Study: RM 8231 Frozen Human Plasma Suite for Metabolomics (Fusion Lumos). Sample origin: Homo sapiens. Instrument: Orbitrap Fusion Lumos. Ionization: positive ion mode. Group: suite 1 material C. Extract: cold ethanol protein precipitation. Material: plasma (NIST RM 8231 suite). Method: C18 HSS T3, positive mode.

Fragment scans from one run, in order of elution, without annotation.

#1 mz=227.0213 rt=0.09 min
very strong, above 70% of base peak: 227.0202
medium, 10-30%: 55.0537; 57.0693; 69.0693; 83.0847; 84.9588; 93.0690; 97.1007; 157.0999; 184.9555; 192.9798; 209.0102; 210.9900; 211.0090

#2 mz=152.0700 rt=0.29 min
very strong, above 70% of base peak: 110.0592; 152.0700
strong, 30-70%: 79.0536; 80.0488; 106.0644; 124.0748; 134.0590
medium, 10-30%: 55.9340; 82.0646; 95.0598; 96.0437; 96.0801; 107.0485; 108.0436

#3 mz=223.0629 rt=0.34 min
very strong, above 70% of base peak: 209.0106
medium, 10-30%: 73.0462; 91.0567; 207.0323
weak, below 10%: 56.9644; 67.0538; 79.0537; 81.0692; 84.9591; 93.0691; 169.0335; 191.0012; 192.9636; 223.0630

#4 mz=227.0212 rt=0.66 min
very strong, above 70% of base peak: 227.0202
strong, 30-70%: 55.0538
medium, 10-30%: 56.9643; 57.0695; 69.0693; 81.0690; 83.0848; 84.9589; 95.0847; 97.1008; 107.0849; 184.9560; 211.0078; 212.9506

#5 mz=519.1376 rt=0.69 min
very strong, above 70% of base peak: 299.0607
strong, 30-70%: 167.0545
medium, 10-30%: 73.0462; 91.0566; 149.0439; 239.0940; 281.0508; 344.9757
weak, below 10%: 223.0621; 225.0417; 280.2634; 283.0289; 359.0277; 415.0363

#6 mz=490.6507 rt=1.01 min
very strong, above 70% of base peak: 191.0397
strong, 30-70%: 207.0136
medium, 10-30%: 80.9473; 221.0184
weak, below 10%: 104.1062; 164.0292; 175.0660; 192.0435; 198.8619; 280.0916; 359.0938; 375.0602; 391.3481; 476.0587

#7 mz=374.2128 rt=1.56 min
very strong, above 70% of base peak: 275.1444
strong, 30-70%: 246.9493
medium, 10-30%: 72.0802; 73.0462; 91.0567; 257.1337; 286.0092
weak, below 10%: 194.0856; 199.0203; 202.9601; 229.1402; 264.9600; 275.0543; 312.9613

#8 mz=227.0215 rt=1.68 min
very strong, above 70% of base peak: 227.0203
strong, 30-70%: 55.0539; 69.0695
medium, 10-30%: 56.9644; 57.0331; 57.0696; 67.0538; 74.9704; 79.0540; 81.0692; 83.0849; 95.0847; 210.9895; 211.0097

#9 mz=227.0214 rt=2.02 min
very strong, above 70% of base peak: 227.0200
medium, 10-30%: 55.0538; 56.9645; 57.0696; 67.0540; 69.0694; 81.0695; 83.0846; 84.0801; 95.0851; 140.0013; 162.0329; 209.0109; 210.9889

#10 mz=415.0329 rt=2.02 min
very strong, above 70% of base peak: 91.0565; 344.9749
strong, 30-70%: 73.0461
medium, 10-30%: 415.0355
weak, below 10%: 61.0099; 79.0201; 82.9481; 313.2040; 326.9654; 331.2140; 344.9257; 345.0239; 351.6782; 399.0026

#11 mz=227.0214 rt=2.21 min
very strong, above 70% of base peak: 227.0202
strong, 30-70%: 55.0537; 56.9643; 210.9893
medium, 10-30%: 57.0693; 67.0538; 69.0693; 79.0539; 81.0693; 84.0799; 93.0693; 166.9448; 209.0100; 211.0089

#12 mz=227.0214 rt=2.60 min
very strong, above 70% of base peak: 227.0202
strong, 30-70%: 55.0537; 210.9893
medium, 10-30%: 56.9644; 57.0697; 69.0694; 79.0535; 83.0848; 84.0801; 95.0853; 97.0642; 144.9961; 209.0108; 211.0085

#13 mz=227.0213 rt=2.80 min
very strong, above 70% of base peak: 227.0201
strong, 30-70%: 55.0538
medium, 10-30%: 56.9644; 57.0695; 67.0539; 69.0693; 81.0692; 84.0801; 93.0694; 107.0843; 166.9449; 209.0104; 210.9893; 211.0088

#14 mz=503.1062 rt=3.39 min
very strong, above 70% of base peak: 299.0603
strong, 30-70%: 91.0569; 149.0442; 167.0547; 344.9747
medium, 10-30%: 73.0464; 239.0939; 281.0508; 359.0265; 415.0346
weak, below 10%: 221.0836; 225.0425; 264.2661; 283.0286

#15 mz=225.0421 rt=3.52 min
very strong, above 70% of base peak: 55.0538; 57.0693; 69.0693; 84.0800; 152.0701; 210.9892
strong, 30-70%: 56.9644; 67.0537; 79.0537; 81.0694; 84.9592; 166.9446; 209.0098; 211.0087

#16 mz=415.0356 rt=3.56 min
very strong, above 70% of base peak: 91.0565; 344.9752
strong, 30-70%: 73.0461
medium, 10-30%: 313.2039; 415.0357
weak, below 10%: 61.0099; 224.1530; 237.2273; 295.1943; 326.9665; 331.2144; 345.0232; 362.9836; 399.0046

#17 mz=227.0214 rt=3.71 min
very strong, above 70% of base peak: 227.0203
strong, 30-70%: 55.0536; 56.9644; 100.0749
medium, 10-30%: 57.0694; 67.0537; 69.0693; 81.0690; 84.9588; 166.9445; 171.1154; 209.0109; 210.9891; 211.0088

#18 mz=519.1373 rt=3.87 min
very strong, above 70% of base peak: 299.0605
strong, 30-70%: 167.0544
medium, 10-30%: 73.0461; 91.0566; 149.0438; 239.0940; 281.0502; 344.9753
weak, below 10%: 221.0815; 225.0418; 280.2637; 283.0286; 359.0275; 415.0368

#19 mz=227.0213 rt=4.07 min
very strong, above 70% of base peak: 227.0199
strong, 30-70%: 55.0537; 56.9642; 57.0693; 69.0693; 84.9589; 85.0275; 166.9447; 210.9896
medium, 10-30%: 67.0536; 81.0692; 184.9556; 209.0111; 211.0096

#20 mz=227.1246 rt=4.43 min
very strong, above 70% of base peak: 55.0537; 56.9642; 69.0694; 84.9589
strong, 30-70%: 57.0695; 79.0534; 81.0692; 93.0684; 166.9450; 175.9299; 184.9547; 185.0284; 210.9873; 211.0091

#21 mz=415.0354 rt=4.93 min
very strong, above 70% of base peak: 73.0461; 91.0566; 344.9754
medium, 10-30%: 313.2039; 415.0355
weak, below 10%: 61.0099; 75.0250; 295.1957; 307.9559; 326.9655; 331.2147; 332.7465; 344.9262; 345.0253

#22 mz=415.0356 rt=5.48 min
very strong, above 70% of base peak: 91.0565; 344.9750
strong, 30-70%: 73.0461; 313.2035
medium, 10-30%: 331.2143; 415.0346
weak, below 10%: 61.0098; 74.0707; 107.9663; 149.0114; 295.1945; 326.9656; 344.9265; 391.9867

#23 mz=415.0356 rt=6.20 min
very strong, above 70% of base peak: 91.0565; 344.9750
strong, 30-70%: 73.0461
medium, 10-30%: 313.2036; 331.2140; 415.0348
weak, below 10%: 61.0100; 75.0254; 107.9658; 157.9170; 295.1947; 326.9648; 344.9258; 362.9874

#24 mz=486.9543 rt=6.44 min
very strong, above 70% of base peak: 227.9935
strong, 30-70%: 246.0041
medium, 10-30%: 96.9566; 291.9559; 309.9656; 359.0309
weak, below 10%: 230.0093; 273.2598; 313.2017

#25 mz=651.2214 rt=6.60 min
very strong, above 70% of base peak: 261.0537
medium, 10-30%: 217.0637; 243.0434; 279.0641; 447.1326
weak, below 10%: 146.0591; 174.0211; 188.0697; 215.0480; 235.0743; 316.0594; 386.1143; 402.1110; 430.1054

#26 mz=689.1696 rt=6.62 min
very strong, above 70% of base peak: 503.0889; 689.1667
strong, 30-70%: 374.0319; 392.0426
medium, 10-30%: 317.0106; 335.0207; 390.0271; 559.1004
weak, below 10%: 244.9746; 262.9852; 356.0232; 372.0175; 485.0803; 521.0999

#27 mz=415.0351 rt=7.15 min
very strong, above 70% of base peak: 91.0565; 344.9749
strong, 30-70%: 73.0461
medium, 10-30%: 313.2036; 331.2139; 415.0349
weak, below 10%: 61.0099; 249.8349; 267.9295; 295.1935; 326.9659

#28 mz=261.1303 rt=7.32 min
very strong, above 70% of base peak: 261.1298
medium, 10-30%: 84.9589; 149.0225; 219.0169
weak, below 10%: 56.9645; 69.0696; 79.0535; 81.0692; 81.9743; 91.0536; 93.0695; 107.0854; 229.0016

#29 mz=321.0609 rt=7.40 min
very strong, above 70% of base peak: 251.0920; 269.1024
strong, 30-70%: 159.0268
medium, 10-30%: 56.9643; 183.0297; 239.0923
weak, below 10%: 89.9552; 95.0848; 227.0197; 242.0649; 272.9250

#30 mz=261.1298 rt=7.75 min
very strong, above 70% of base peak: 261.1298
medium, 10-30%: 56.9644; 84.9595; 145.1001; 149.0226; 201.0062; 219.0159
weak, below 10%: 79.0540; 81.0692; 93.0693; 95.0849; 105.0329; 107.0845; 229.0001

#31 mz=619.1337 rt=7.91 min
very strong, above 70% of base peak: 437.1119; 549.1645
strong, 30-70%: 251.0921; 395.0292; 507.0816; 619.1337
medium, 10-30%: 175.0332; 269.1032; 307.0499; 325.0603; 413.0391; 415.1301; 419.1019; 531.1569

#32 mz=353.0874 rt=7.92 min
very strong, above 70% of base peak: 251.0922; 269.1027
medium, 10-30%: 239.0920; 339.0719
weak, below 10%: 56.9645; 72.0803; 96.9569; 183.0301; 227.0197; 283.1169; 285.0674; 303.0785; 321.2104; 339.2179

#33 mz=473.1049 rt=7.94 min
very strong, above 70% of base peak: 175.0335
strong, 30-70%: 176.0370
weak, below 10%: 345.1077; 404.1414

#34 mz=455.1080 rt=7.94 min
very strong, above 70% of base peak: 258.0401; 299.0667; 343.0564; 370.0925; 411.1187; 455.1089
strong, 30-70%: 227.0193; 272.0192; 294.0609; 325.0461
medium, 10-30%: 259.0750; 268.0461; 281.0569; 344.0768

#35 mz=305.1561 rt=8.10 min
very strong, above 70% of base peak: 305.1556
medium, 10-30%: 93.0690; 121.1000
weak, below 10%: 67.0535; 79.0537; 81.0690; 91.0536; 95.0845; 107.0844; 109.1004; 119.0846; 133.1004; 147.1157; 207.1365

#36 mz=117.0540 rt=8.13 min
very strong, above 70% of base peak: 56.9643; 84.9590
medium, 10-30%: 102.9695
weak, below 10%: 70.9799; 71.0679; 90.0458; 91.0535; 115.0534; 117.0565

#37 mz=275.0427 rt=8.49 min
very strong, above 70% of base peak: 183.0493
strong, 30-70%: 247.0111
medium, 10-30%: 165.0389; 201.0599
weak, below 10%: 168.0260; 180.9935; 181.0336; 184.9896; 197.0648; 215.0761; 229.0004; 247.0403; 261.0272; 265.0226

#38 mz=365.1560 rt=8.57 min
very strong, above 70% of base peak: 365.1569
medium, 10-30%: 207.0525; 233.0683; 277.0944
weak, below 10%: 100.9901; 145.0161; 163.0265; 189.0421; 251.0789; 259.0839; 303.1097; 305.1564; 307.1604; 321.1205

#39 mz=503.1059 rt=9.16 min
very strong, above 70% of base peak: 167.0544; 299.0606; 300.0613
strong, 30-70%: 73.0462; 91.0567; 149.0439; 345.9760
medium, 10-30%: 150.0443; 168.0552; 239.0941; 240.0947; 344.9737; 360.0264; 416.0352

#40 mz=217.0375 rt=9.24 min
very strong, above 70% of base peak: 84.9590
strong, 30-70%: 56.9644
medium, 10-30%: 102.9695
weak, below 10%: 55.0538; 81.0691; 91.0536; 97.1008; 105.0692; 119.0847; 143.0371; 161.0476; 179.0578; 189.0422; 207.0532

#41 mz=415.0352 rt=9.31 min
very strong, above 70% of base peak: 91.0565; 344.9751
strong, 30-70%: 73.0461
medium, 10-30%: 313.2040; 415.0358
weak, below 10%: 56.9645; 61.0100; 89.0582; 295.1931; 326.9657; 331.2142; 344.9257; 345.0247; 398.9995

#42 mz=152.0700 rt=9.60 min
very strong, above 70% of base peak: 110.0592; 152.0700
strong, 30-70%: 80.0488; 106.0642; 124.0748
medium, 10-30%: 79.0535; 82.0644; 87.9549; 96.0436; 96.0801; 101.9489; 107.0481; 108.0435; 134.0591

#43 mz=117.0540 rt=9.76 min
very strong, above 70% of base peak: 56.9644; 84.9590
medium, 10-30%: 102.9695
weak, below 10%: 70.9799; 71.0679; 90.0457; 91.0535; 115.0535; 117.0565

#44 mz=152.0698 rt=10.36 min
very strong, above 70% of base peak: 110.0592; 152.0700
strong, 30-70%: 80.0488; 106.0643; 124.0749; 134.0590
medium, 10-30%: 65.0381; 79.0536; 82.0644; 96.0436; 96.0801; 101.9491; 107.0483; 124.0383

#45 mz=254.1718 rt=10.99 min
very strong, above 70% of base peak: 254.1716
medium, 10-30%: 56.9643; 84.9590; 166.0067
weak, below 10%: 96.9984

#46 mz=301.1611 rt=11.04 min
very strong, above 70% of base peak: 178.2849; 260.1166
strong, 30-70%: 60.7451; 84.9591; 109.7609

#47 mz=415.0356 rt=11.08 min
very strong, above 70% of base peak: 73.0461; 91.0565; 344.9750
medium, 10-30%: 313.2032; 331.2142; 415.0348
weak, below 10%: 61.0099; 80.9470; 105.0724; 107.9663; 295.1935; 326.9653; 345.0234; 399.0014

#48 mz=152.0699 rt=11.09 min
very strong, above 70% of base peak: 110.0593; 152.0700
strong, 30-70%: 106.0643; 124.0749
medium, 10-30%: 56.0104; 79.0535; 80.0488; 82.0645; 87.9551; 96.0437; 96.0800; 101.9491; 107.0485; 134.0592

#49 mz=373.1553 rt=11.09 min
very strong, above 70% of base peak: 176.0811; 177.0843; 373.1600
strong, 30-70%: 148.0499
medium, 10-30%: 73.0464; 91.0569; 149.0532; 359.0270
weak, below 10%: 148.0862; 149.0896; 238.1180; 285.0098; 287.0070; 342.9964

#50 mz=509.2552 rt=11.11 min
very strong, above 70% of base peak: 509.2548
medium, 10-30%: 107.9662
weak, below 10%: 80.9476; 96.1322; 153.1525; 235.0494; 312.6844; 364.2730; 454.2805

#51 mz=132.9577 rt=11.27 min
very strong, above 70% of base peak: 86.9921; 105.0026
strong, 30-70%: 68.9816
medium, 10-30%: 56.9418; 105.0691; 119.0181; 123.0131
weak, below 10%: 72.9366; 90.9470; 91.0233; 91.0535; 95.0484; 101.0077; 104.9071

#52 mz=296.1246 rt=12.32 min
very strong, above 70% of base peak: 296.1289
medium, 10-30%: 113.0413; 281.1105
weak, below 10%: 55.0539; 120.0102; 123.1327; 125.0953; 222.0498; 224.9881; 237.1004; 251.1177; 267.0012; 268.1012; 279.1129

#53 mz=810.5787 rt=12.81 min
very strong, above 70% of base peak: 184.0726
strong, 30-70%: 185.0759; 186.0771
medium, 10-30%: 86.0957; 124.9991
weak, below 10%: 60.0803; 61.0837; 71.0724; 87.0991; 98.9835; 104.1061; 127.0034; 146.9811; 187.0803

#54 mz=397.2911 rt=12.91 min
very strong, above 70% of base peak: 81.0691; 95.0848; 159.1166; 184.0724
strong, 30-70%: 55.0539; 57.0694; 86.0959; 91.0536; 105.0689; 109.1004; 145.1000; 160.1194; 256.2141; 337.2075

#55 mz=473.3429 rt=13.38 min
very strong, above 70% of base peak: 473.3436
medium, 10-30%: 146.9806; 327.2878
weak, below 10%: 170.1057; 431.9623

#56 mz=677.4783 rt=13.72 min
very strong, above 70% of base peak: 184.0721
strong, 30-70%: 86.0957; 104.1062
medium, 10-30%: 486.8152

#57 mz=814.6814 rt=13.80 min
very strong, above 70% of base peak: 184.0727
medium, 10-30%: 86.0958; 124.9991; 185.0760; 186.0772
weak, below 10%: 60.0804; 71.0724; 87.0992; 98.9834; 104.1064; 146.9813; 187.0804

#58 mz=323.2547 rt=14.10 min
very strong, above 70% of base peak: 56.9643
weak, below 10%: 53.8964; 58.9868; 83.0860; 92.9853; 107.8601; 131.9866

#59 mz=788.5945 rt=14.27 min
very strong, above 70% of base peak: 184.0727
medium, 10-30%: 86.0958; 185.0760; 186.0772
weak, below 10%: 60.0803; 71.0724; 87.0992; 98.9836; 104.1063; 124.9991; 127.0034; 187.0802

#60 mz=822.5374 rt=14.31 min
very strong, above 70% of base peak: 184.0726
medium, 10-30%: 86.0957; 162.9550
weak, below 10%: 56.0490; 60.0803; 71.0723; 71.0847; 95.0847; 104.1061; 124.9990; 185.0760; 198.0876; 345.2104; 763.4581

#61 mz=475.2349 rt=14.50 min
very strong, above 70% of base peak: 241.0009; 353.1257
medium, 10-30%: 56.9645; 197.0112; 205.1102; 215.0218; 222.9905; 223.1206; 255.0165; 309.1365; 327.1465; 335.1155; 367.1413
weak, below 10%: 371.1363

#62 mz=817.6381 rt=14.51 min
very strong, above 70% of base peak: 184.0726
medium, 10-30%: 86.0957; 185.0760
weak, below 10%: 60.0803; 71.0724; 87.0991; 98.9835; 104.1062; 124.9991; 186.0771

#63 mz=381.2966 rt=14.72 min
very strong, above 70% of base peak: 381.2979
medium, 10-30%: 81.0693; 95.0848
weak, below 10%: 57.0695; 67.0536; 69.0694; 83.0850; 93.0694; 104.8862; 109.1000; 147.0794; 172.1655; 173.0952; 364.2172

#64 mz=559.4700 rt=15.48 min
very strong, above 70% of base peak: 559.4635
strong, 30-70%: 95.0848
medium, 10-30%: 55.0539; 57.0694; 67.0537; 69.0693; 81.0692; 83.0847; 93.0690; 107.0847; 109.1004; 119.0844; 121.1002; 541.4628

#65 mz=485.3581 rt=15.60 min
very strong, above 70% of base peak: 485.3588
weak, below 10%: 57.9445; 68.9843; 124.9371

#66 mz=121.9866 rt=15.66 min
very strong, above 70% of base peak: 57.9344
medium, 10-30%: 107.9708
weak, below 10%: 53.0382; 58.9422; 59.9400; 65.0380; 66.0414; 67.0537; 75.9448; 79.0536; 80.0490; 94.0644; 95.0483; 107.0722

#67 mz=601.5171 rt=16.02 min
very strong, above 70% of base peak: 67.0537; 81.0693; 95.0848; 601.5099
strong, 30-70%: 69.0694; 83.0849; 93.0692; 109.1005; 121.1005; 321.2393
medium, 10-30%: 55.0538; 57.0694; 123.1162; 135.1161

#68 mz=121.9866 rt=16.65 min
very strong, above 70% of base peak: 57.9343
medium, 10-30%: 107.9708
weak, below 10%: 53.0382; 58.9422; 59.9400; 67.0538; 75.9448; 79.0536; 80.0489; 89.9057; 93.9552; 94.0644; 95.0484; 107.0722

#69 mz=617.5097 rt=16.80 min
very strong, above 70% of base peak: 57.0694; 81.0693; 95.0849
strong, 30-70%: 55.0536; 67.0538; 71.0849; 86.0960; 123.9786

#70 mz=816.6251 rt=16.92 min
very strong, above 70% of base peak: 184.0726
strong, 30-70%: 185.0759
medium, 10-30%: 86.0957; 186.0771
weak, below 10%: 60.0803; 71.0724; 87.0991; 98.9834; 104.1063; 124.9990; 126.0024; 127.0032; 187.0801

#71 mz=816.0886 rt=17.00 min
very strong, above 70% of base peak: 184.0727
medium, 10-30%: 86.0957; 124.9991; 185.0760; 186.0772
weak, below 10%: 60.0803; 71.0724; 87.0992; 98.9835; 104.1063

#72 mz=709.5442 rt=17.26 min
very strong, above 70% of base peak: 184.0726
strong, 30-70%: 185.0759; 186.0771
medium, 10-30%: 86.0957
weak, below 10%: 60.0803; 87.0990; 104.1063; 124.9990; 127.0035; 146.9811; 187.0798

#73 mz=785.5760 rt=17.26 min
very strong, above 70% of base peak: 184.0726
strong, 30-70%: 185.0759
medium, 10-30%: 86.0957; 186.0771
weak, below 10%: 60.0803; 71.0724; 87.0991; 98.9836; 104.1063; 124.9991; 126.0024; 127.0034; 146.9810; 187.0801

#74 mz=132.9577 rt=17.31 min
very strong, above 70% of base peak: 86.9921; 105.0025
strong, 30-70%: 68.9816
medium, 10-30%: 119.0182; 123.0131
weak, below 10%: 56.9418; 58.9974; 72.9365; 73.0129; 77.0078; 91.0233; 101.0077; 104.9071; 109.0338

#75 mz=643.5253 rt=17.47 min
very strong, above 70% of base peak: 643.5254
medium, 10-30%: 86.0958
weak, below 10%: 69.0694; 71.0846; 83.0848; 95.0847; 104.1063; 121.1006; 184.0735; 208.0090; 264.2677; 339.2847; 396.0213; 497.3487

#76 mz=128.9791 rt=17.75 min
very strong, above 70% of base peak: 64.9267
medium, 10-30%: 114.9632
weak, below 10%: 55.0539; 57.0330; 68.9421; 70.0646; 71.0679; 83.0486; 83.0598; 83.0679; 84.0437; 101.0784; 115.0138; 119.0292

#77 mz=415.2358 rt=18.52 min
very strong, above 70% of base peak: 91.0566; 344.9754
strong, 30-70%: 73.0461
medium, 10-30%: 313.2038; 331.2146; 345.9761
weak, below 10%: 92.0560; 131.0014; 167.0542; 295.1936; 326.9661; 345.0249; 369.2299; 399.0042

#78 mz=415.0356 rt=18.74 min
very strong, above 70% of base peak: 91.0566; 344.9753
strong, 30-70%: 73.0461; 313.2036
medium, 10-30%: 331.2142; 415.0359
weak, below 10%: 61.0099; 167.0546; 295.1931; 326.3256; 326.9662; 345.0234; 369.2266; 399.0070

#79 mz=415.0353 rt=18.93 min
very strong, above 70% of base peak: 91.0565; 344.9749
strong, 30-70%: 73.0461; 313.2035
medium, 10-30%: 331.2141; 415.0351
weak, below 10%: 61.0101; 75.0255; 149.0436; 251.2084; 295.1945; 326.9655; 345.0239; 399.0025

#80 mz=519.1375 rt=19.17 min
very strong, above 70% of base peak: 299.0604
strong, 30-70%: 167.0543
medium, 10-30%: 73.0461; 91.0565; 149.0437; 239.0941; 281.0505; 344.9753
weak, below 10%: 223.0623; 225.0418; 280.2625; 283.0291; 359.0274; 415.0362

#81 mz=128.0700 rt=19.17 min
very strong, above 70% of base peak: 70.0646; 82.0645; 100.0750
strong, 30-70%: 128.0701
medium, 10-30%: 55.0539; 57.0443; 67.0412; 110.0593
weak, below 10%: 53.0382; 54.0335; 65.0381; 68.0490; 80.0489; 86.0594

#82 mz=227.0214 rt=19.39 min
very strong, above 70% of base peak: 227.0201
strong, 30-70%: 55.0537
medium, 10-30%: 57.0694; 69.0697; 79.0538; 81.0692; 83.0849; 84.9590; 95.0849; 97.1004; 192.9791; 209.0092; 210.9892; 211.0086

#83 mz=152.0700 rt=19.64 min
very strong, above 70% of base peak: 110.0592; 152.0703
strong, 30-70%: 55.9339; 79.0536; 80.0489; 106.0644; 124.0749; 134.0593
medium, 10-30%: 82.0644; 96.0437; 96.0801; 101.9492; 107.0483; 108.0437

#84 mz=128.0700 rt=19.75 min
very strong, above 70% of base peak: 70.0645; 82.0644; 100.0749
strong, 30-70%: 128.0700
medium, 10-30%: 55.0538; 57.0443; 67.0411; 110.0592
weak, below 10%: 53.0382; 54.0334; 68.0489; 80.0488; 83.0723; 86.0594

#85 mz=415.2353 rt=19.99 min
very strong, above 70% of base peak: 73.0461; 91.0565; 344.9750
strong, 30-70%: 313.2036
medium, 10-30%: 331.2140; 345.9756
weak, below 10%: 61.0099; 75.0255; 81.0691; 256.0782; 295.1939; 326.9654; 369.2305; 399.0038

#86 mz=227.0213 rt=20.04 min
very strong, above 70% of base peak: 227.0202
medium, 10-30%: 55.0537; 56.9644; 57.0693; 69.0692; 81.0691; 84.9588; 95.0844; 209.0102; 210.9902; 211.0097; 216.9661
weak, below 10%: 83.0849; 93.0693

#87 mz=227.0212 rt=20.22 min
very strong, above 70% of base peak: 227.0203
medium, 10-30%: 55.0539; 56.9644; 57.0694; 67.0539; 69.0694; 79.0537; 81.0693; 84.9590
weak, below 10%: 57.0330; 97.1004; 143.0855; 157.1004; 192.9821

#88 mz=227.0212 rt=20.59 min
very strong, above 70% of base peak: 227.0202
medium, 10-30%: 55.0538; 56.9644; 57.0695; 67.0539; 69.0695; 83.0850; 84.9592; 97.1003; 166.9453; 184.9552
weak, below 10%: 81.0693; 107.0851; 209.0113

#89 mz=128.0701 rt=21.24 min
very strong, above 70% of base peak: 70.0646; 82.0645
strong, 30-70%: 100.0749; 128.0701
medium, 10-30%: 55.0538; 57.0443; 67.0411; 110.0593
weak, below 10%: 53.0382; 54.0334; 55.0175; 65.0380; 80.0488; 86.0594

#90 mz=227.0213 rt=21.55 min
very strong, above 70% of base peak: 227.0203
medium, 10-30%: 55.0538; 56.9644; 57.0695; 69.0694; 84.9590; 166.9447; 209.0103; 210.9898; 211.0087
weak, below 10%: 83.0851; 95.0846; 180.9596; 194.9400

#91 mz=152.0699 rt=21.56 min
very strong, above 70% of base peak: 110.0591
strong, 30-70%: 79.0535; 80.0488; 106.0643; 124.0748; 134.0590; 152.0705
medium, 10-30%: 55.9340; 82.0644; 96.0799; 101.9490; 107.0482; 108.0435; 109.0514

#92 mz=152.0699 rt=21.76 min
very strong, above 70% of base peak: 110.0592
strong, 30-70%: 80.0488; 106.0644; 124.0750; 134.0593; 152.0704
medium, 10-30%: 55.9339; 79.0536; 82.0643; 96.0436; 96.0802; 101.9491; 107.0482; 108.0436
